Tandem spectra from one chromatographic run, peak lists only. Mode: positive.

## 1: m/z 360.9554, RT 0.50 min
large [above 30% of base peak]: m/z 360.9591 355.2608 278.9524
medium [5-30%]: m/z 355.1787 355.1520 355.0771 355.0340 331.2081 331.0475 303.1235 277.0051 262.9872 173.1393 136.9400

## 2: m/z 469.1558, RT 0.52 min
large [above 30% of base peak]: m/z 469.1600 463.2669 453.1660
small [below 5%]: m/z 452.1760 409.1605 373.2712 355.2613

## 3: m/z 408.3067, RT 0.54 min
large [above 30% of base peak]: m/z 408.3094 391.2806 389.1888 373.2718 355.2623 337.2520
medium [5-30%]: m/z 389.2484 331.0423 326.2079 319.2364 227.1397 213.1658 159.1148 149.0233

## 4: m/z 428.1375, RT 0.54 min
large [above 30% of base peak]: m/z 428.1368
medium [5-30%]: m/z 408.3075 375.2785 373.2708 367.9983 357.2677 355.2621 337.2506
small [below 5%]: m/z 411.2885 391.2849 356.2612 331.0406 319.2354 309.2587

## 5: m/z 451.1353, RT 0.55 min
large [above 30% of base peak]: m/z 451.1346 428.1393
medium [5-30%]: m/z 434.2085 434.1562 428.3185 390.9811 375.2752 367.9997 357.2696 355.2600
small [below 5%]: m/z 408.3027 356.2731 331.1296 155.0713

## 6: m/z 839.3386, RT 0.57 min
large [above 30% of base peak]: m/z 453.1666
medium [5-30%]: m/z 839.3386 425.1356

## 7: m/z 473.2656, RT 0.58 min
large [above 30% of base peak]: m/z 473.2636 437.1933 59.0625

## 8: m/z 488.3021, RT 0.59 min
large [above 30% of base peak]: m/z 488.2997 473.2630
medium [5-30%]: m/z 437.1926 74.0977
small [below 5%]: m/z 415.2113 119.0863

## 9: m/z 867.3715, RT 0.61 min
large [above 30% of base peak]: m/z 454.7190 453.1653
medium [5-30%]: m/z 867.3663 455.0554 454.8797 454.5535 454.4087 454.3790 454.2427 454.0787 454.0577 451.7224
small [below 5%]: m/z 454.2885

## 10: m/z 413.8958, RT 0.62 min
large [above 30% of base peak]: m/z 357.2778
medium [5-30%]: m/z 410.3257 410.1621 375.2908 339.2687 321.2587 215.1799
small [below 5%]: m/z 410.2870 263.2107 261.1803 249.1818 247.1683 243.2048 195.1357

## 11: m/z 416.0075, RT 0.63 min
large [above 30% of base peak]: m/z 120.0888 119.0859
medium [5-30%]: m/z 135.0797
small [below 5%]: m/z 136.0836

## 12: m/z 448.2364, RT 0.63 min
large [above 30% of base peak]: m/z 431.2045 417.2162 297.1326 133.0642
medium [5-30%]: m/z 448.2320 416.2140 279.1216 119.0840
small [below 5%]: m/z 417.2635 413.1956 151.0737 147.0622 129.0536 120.0878

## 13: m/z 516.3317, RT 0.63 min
large [above 30% of base peak]: m/z 516.3272 102.1280
medium [5-30%]: m/z 431.2036 417.2149 297.1314 279.1240 133.0650 101.1081
small [below 5%]: m/z 448.2311 416.2095 413.1879 60.0829

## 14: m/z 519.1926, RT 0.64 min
large [above 30% of base peak]: m/z 516.3277 437.1911
medium [5-30%]: m/z 519.1945 431.2055 297.1281
small [below 5%]: m/z 459.1736 453.1565 417.2175 416.2201

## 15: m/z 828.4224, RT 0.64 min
large [above 30% of base peak]: m/z 432.2352 415.2090 414.2120
medium [5-30%]: m/z 828.4155 818.4067 437.1920 404.2114 387.1842 281.1358
small [below 5%]: m/z 818.4390 516.3315 453.1587 438.1876 119.0849

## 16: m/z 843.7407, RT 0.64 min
large [above 30% of base peak]: m/z 415.2104 414.2131
medium [5-30%]: m/z 828.4237 828.4079 818.4202 453.1695 437.1931 432.2347 429.3031 404.2088 387.1804
small [below 5%]: m/z 828.5275 455.1531 412.8867

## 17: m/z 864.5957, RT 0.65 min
large [above 30% of base peak]: m/z 843.5029 828.5060 453.1660 437.1921 415.2080 414.2120
medium [5-30%]: m/z 843.5355 818.4055 457.1606 456.1610 434.2403 433.2506 432.2332 387.1777

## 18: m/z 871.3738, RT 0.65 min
large [above 30% of base peak]: m/z 871.3751 457.1708 456.1694 455.1673
medium [5-30%]: m/z 454.1691 453.1658

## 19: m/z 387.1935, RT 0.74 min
large [above 30% of base peak]: m/z 387.1926 331.1295 175.0144
medium [5-30%]: m/z 370.1849 314.1225 275.0670 231.0772
small [below 5%]: m/z 313.1191 227.0457 83.0496

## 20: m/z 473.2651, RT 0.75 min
large [above 30% of base peak]: m/z 473.2639 59.0624
medium [5-30%]: m/z 460.2682 415.2095 119.0845
small [below 5%]: m/z 397.2000 281.1370 135.0802

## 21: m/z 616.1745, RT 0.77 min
large [above 30% of base peak]: m/z 616.1756
medium [5-30%]: m/z 557.1630 514.3148
small [below 5%]: m/z 599.4313 514.3863 514.1798 502.3144 498.1453 472.1728 454.1609 415.2556 415.2102

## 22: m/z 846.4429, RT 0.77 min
large [above 30% of base peak]: m/z 415.2104
medium [5-30%]: m/z 846.4415 432.2375 281.1383 119.0857
small [below 5%]: m/z 135.0802

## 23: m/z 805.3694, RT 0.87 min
large [above 30% of base peak]: m/z 437.1931
medium [5-30%]: m/z 805.3666 453.1671 391.1616

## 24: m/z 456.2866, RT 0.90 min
large [above 30% of base peak]: m/z 88.1128 59.0623
medium [5-30%]: m/z 453.7051 439.3319 439.2361 438.8705 403.3263 385.3078 263.1266 195.1339 156.1374 119.0844 60.0652
small [below 5%]: m/z 421.3337

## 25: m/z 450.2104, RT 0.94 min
large [above 30% of base peak]: m/z 450.2158 444.2566 433.1773 119.0855
medium [5-30%]: m/z 406.2283 405.1581 399.1923 394.0908 393.0844 349.0953 343.1289 338.0258 337.0240 135.0784

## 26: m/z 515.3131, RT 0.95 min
large [above 30% of base peak]: m/z 515.3112
medium [5-30%]: m/z 486.2955 59.0620
small [below 5%]: m/z 498.3670 497.2967 486.3680 486.3246 473.1423 469.2506 416.2152 177.1104 119.0867 101.1089 100.1124

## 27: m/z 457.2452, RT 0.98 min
large [above 30% of base peak]: m/z 457.2517 440.2678 437.1931 198.9898
medium [5-30%]: m/z 437.1489 423.2385 355.2138 311.1139 180.9798 161.1314 133.1003 59.0622
small [below 5%]: m/z 119.0857 113.1323

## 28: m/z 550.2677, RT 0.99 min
large [above 30% of base peak]: m/z 550.2715 495.2132
medium [5-30%]: m/z 505.2189 495.3259 494.2047 477.1812 449.1487 393.0864
small [below 5%]: m/z 495.1681 435.1605 385.1633 265.1068 184.0730 105.0698

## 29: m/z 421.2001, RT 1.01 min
large [above 30% of base peak]: m/z 372.3103 251.1273 133.0639
medium [5-30%]: m/z 402.2865 402.2184 385.2000 367.1867 235.1349
small [below 5%]: m/z 372.3424 337.1808 314.0006 258.9960 250.1699 189.1262

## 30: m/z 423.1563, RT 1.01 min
large [above 30% of base peak]: m/z 423.1569 421.1890
medium [5-30%]: m/z 421.1415 406.1686 385.2053 372.3117 346.0197 251.1274
small [below 5%]: m/z 421.3195 421.2707 420.9680 402.2397 356.9789 350.1094

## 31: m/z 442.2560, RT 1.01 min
large [above 30% of base peak]: m/z 442.2578 423.1583 397.2018 263.1274 119.0855
medium [5-30%]: m/z 425.3116 423.2030 421.1872 406.1568 217.1227 200.9865 133.0988 133.0641
small [below 5%]: m/z 350.1014

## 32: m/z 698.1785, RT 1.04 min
large [above 30% of base peak]: m/z 698.1780 656.1686 616.1753
medium [5-30%]: m/z 594.1664 557.1627 521.1396
small [below 5%]: m/z 676.2336 638.1566 626.1547 616.4594 612.1768 498.1489

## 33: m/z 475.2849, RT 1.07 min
large [above 30% of base peak]: m/z 468.3088
medium [5-30%]: m/z 475.2842 458.2629 450.2993 440.2506 262.1149 184.0727 120.0886 119.0851
small [below 5%]: m/z 416.2163 264.1302 263.1266 261.1119 59.0624

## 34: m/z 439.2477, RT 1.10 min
large [above 30% of base peak]: m/z 435.1564
medium [5-30%]: m/z 391.1794 386.1998 119.0853
small [below 5%]: m/z 435.3276 435.2364 394.1899 393.1873 391.2908 391.1643 386.3052 373.1784 313.1208 261.1125

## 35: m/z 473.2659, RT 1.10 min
large [above 30% of base peak]: m/z 473.2630 59.0628
medium [5-30%]: m/z 439.2007 435.1592
small [below 5%]: m/z 439.3890 439.2764 439.2320 439.1570 391.1861 391.1759 391.1642 119.0827

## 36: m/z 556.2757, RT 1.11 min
large [above 30% of base peak]: m/z 518.3231
medium [5-30%]: m/z 556.2792 500.3093 184.0733
small [below 5%]: m/z 497.2042 494.3207

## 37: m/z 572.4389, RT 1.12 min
large [above 30% of base peak]: m/z 572.4357 568.3378 184.0730
medium [5-30%]: m/z 555.4094 550.3278
small [below 5%]: m/z 415.2545 133.0862 124.9999

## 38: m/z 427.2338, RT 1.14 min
large [above 30% of base peak]: m/z 419.1814
medium [5-30%]: m/z 427.2320 419.3129 398.3233 59.0624
small [below 5%]: m/z 419.2284 410.2788 398.1994 285.1075 133.0650

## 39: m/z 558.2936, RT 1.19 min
large [above 30% of base peak]: m/z 558.2950 542.3200
medium [5-30%]: m/z 499.2210 483.2453 337.2726
small [below 5%]: m/z 542.4214 532.2697 525.1778 359.2543 162.9550 146.9818

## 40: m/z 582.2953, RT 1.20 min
large [above 30% of base peak]: m/z 582.2943 566.3214
medium [5-30%]: m/z 523.2206 507.2462
small [below 5%]: m/z 558.2986 383.2552 361.2719 162.9545 146.9808 104.1070 86.0975

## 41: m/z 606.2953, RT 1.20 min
large [above 30% of base peak]: m/z 606.2949 590.3199 531.2481
medium [5-30%]: m/z 547.2205
small [below 5%]: m/z 582.2935 407.2568 385.2719 104.1068

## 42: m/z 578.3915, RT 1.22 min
large [above 30% of base peak]: m/z 520.3391 184.0733
medium [5-30%]: m/z 544.3367 526.3287 124.9991
small [below 5%]: m/z 578.3934 566.3222

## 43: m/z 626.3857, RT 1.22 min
large [above 30% of base peak]: m/z 568.3388 544.3393 184.0730
medium [5-30%]: m/z 602.3904 526.3290 520.3391
small [below 5%]: m/z 602.3324 550.3262 542.6223 104.1082

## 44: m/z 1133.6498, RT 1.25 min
large [above 30% of base peak]: m/z 1133.6538 1109.6552
medium [5-30%]: m/z 590.3207 566.3203
small [below 5%]: m/z 1110.6577 1109.5024 1088.1613 1087.6609 542.3236 531.2487 507.2479

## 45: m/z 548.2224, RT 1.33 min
large [above 30% of base peak]: m/z 546.3447 184.0721
medium [5-30%]: m/z 530.3373 528.3328 505.2317 186.0770 185.0757
small [below 5%]: m/z 487.2159 475.1277 187.0789 124.9993

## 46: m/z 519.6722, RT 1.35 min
large [above 30% of base peak]: m/z 502.3292 184.0732
medium [5-30%]: m/z 124.9997 104.1079
small [below 5%]: m/z 443.2547 337.2740 258.1098 86.0976

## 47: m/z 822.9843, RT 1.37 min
large [above 30% of base peak]: m/z 618.3064
medium [5-30%]: m/z 822.9792 618.1801 582.2946 559.1666 558.2858 544.3372 502.2613 499.2108 473.1970 337.2020 104.1070
small [below 5%]: m/z 542.3232 443.1858

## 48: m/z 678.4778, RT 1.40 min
large [above 30% of base peak]: m/z 678.4775 618.1808 544.3386 184.0733
medium [5-30%]: m/z 661.4543 618.3073 617.1783 526.3284 124.9993
small [below 5%]: m/z 616.1685 558.2842 291.2308 177.1115 133.0849

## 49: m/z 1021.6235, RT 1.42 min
large [above 30% of base peak]: m/z 1021.6235 520.3392
medium [5-30%]: m/z 776.5706 544.3384
small [below 5%]: m/z 591.3572 502.3275

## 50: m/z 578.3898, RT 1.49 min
large [above 30% of base peak]: m/z 570.3524 520.3377 518.3193 184.0723
medium [5-30%]: m/z 578.3854 552.3449 502.3251 459.2468
small [below 5%]: m/z 561.2745 313.2730 146.9818 124.9989 104.1072

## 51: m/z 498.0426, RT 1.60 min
large [above 30% of base peak]: m/z 184.0737
medium [5-30%]: m/z 480.3353 479.3313 478.3271 313.2735 186.0775 185.0765 124.9998 104.1076
small [below 5%]: m/z 496.3411 315.2790 314.2770 105.1109 86.0969

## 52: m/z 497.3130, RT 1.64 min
large [above 30% of base peak]: m/z 479.3316 185.0759 184.0729
medium [5-30%]: m/z 495.7557 314.2767 124.9997 105.1109 104.1078 86.0976
small [below 5%]: m/z 420.2583 313.2728 258.1093 166.0622

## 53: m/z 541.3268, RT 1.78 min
large [above 30% of base peak]: m/z 541.3284 504.3434 339.2874
medium [5-30%]: m/z 523.3590 511.7890 505.3456 504.2731 501.2242 480.3061 475.2116 462.2937 184.0723 104.1067
small [below 5%]: m/z 240.0979

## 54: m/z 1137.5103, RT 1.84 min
large [above 30% of base peak]: m/z 1137.5238 1043.7014
medium [5-30%]: m/z 522.3546
small [below 5%]: m/z 616.1745 504.3474

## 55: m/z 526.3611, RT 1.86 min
large [above 30% of base peak]: m/z 510.3528 184.0729
medium [5-30%]: m/z 526.3620 492.3425
small [below 5%]: m/z 327.2922 125.0005

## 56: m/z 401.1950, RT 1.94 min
large [above 30% of base peak]: m/z 401.1963
medium [5-30%]: m/z 341.1810 337.2007 298.2727
small [below 5%]: m/z 379.2513 359.1838 341.0930 319.1933 298.2419 196.9158 145.1043 119.0851

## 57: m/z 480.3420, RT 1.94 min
large [above 30% of base peak]: m/z 480.3411 339.2878
medium [5-30%]: m/z 462.2961
small [below 5%]: m/z 419.2543 401.1956 308.2934 265.2520 240.0970 184.0715 181.0254 155.0097 124.9985 104.1070 62.0621

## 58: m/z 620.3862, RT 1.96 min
large [above 30% of base peak]: m/z 591.3823 184.0725
small [below 5%]: m/z 570.4565 561.2900 560.2975 504.2653

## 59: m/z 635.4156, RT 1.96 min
large [above 30% of base peak]: m/z 635.4095
medium [5-30%]: m/z 620.4406 620.3871 620.3193
small [below 5%]: m/z 633.3891 619.4271 618.1765 591.3756 575.2676 560.2985 548.3654 504.2788 184.0719

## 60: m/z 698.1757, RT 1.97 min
large [above 30% of base peak]: m/z 698.1766 656.1650 635.4088
medium [5-30%]: m/z 638.1528 594.1664 521.1364
small [below 5%]: m/z 654.0587 626.1585 620.4389 618.1811 612.1758 184.0717

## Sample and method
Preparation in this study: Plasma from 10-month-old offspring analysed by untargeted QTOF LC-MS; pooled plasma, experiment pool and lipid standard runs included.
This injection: run type: pooled QC
Project: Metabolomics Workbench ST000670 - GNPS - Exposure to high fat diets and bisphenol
